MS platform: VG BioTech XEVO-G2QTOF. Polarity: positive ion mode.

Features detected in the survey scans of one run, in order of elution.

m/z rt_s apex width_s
130.965 177 4.3e2 2
110.020 177 4.0e2 1
158.000 177 3.3e2 1
130.969 177 3.5e2 1
158.007 177 3.8e2 1
182.986 177 2.8e2 1
159.967 178 2.9e2 1
179.110 179 2.6e2 2
158.096 179 3.1e2 1
111.021 179 5.5e2 1
141.959 180 3.5e2 4
111.020 180 4.1e2 3
426.088 181 2.8e2 2
224.070 181 2.7e2 1
175.039 182 6.0e2 2
224.068 182 3.8e2 2
441.044 182 2.8e2 2
415.164 182 5.1e2 3
381.139 182 3.5e2 2
203.128 182 4.8e2 1
409.110 182 2.7e2 1
416.158 183 2.8e2 2
416.166 183 3.4e2 1
184.115 183 4.5e2 2
548.037 183 3.0e2 2
180.090 183 2.7e2 1
467.069 183 3.5e2 1
203.127 183 3.4e2 0
422.017 183 3.2e2 1
407.067 184 4.9e2 1
249.087 184 5.2e2 2
235.076 184 3.9e2 2
209.053 184 3.6e2 2
422.024 184 6.3e2 2
235.071 184 4.7e2 2
141.959 186 3.8e2 2
202.126 186 3.3e2 2
370.122 187 3.5e2 1
182.989 187 2.7e2 1
111.020 187 5.6e2 3
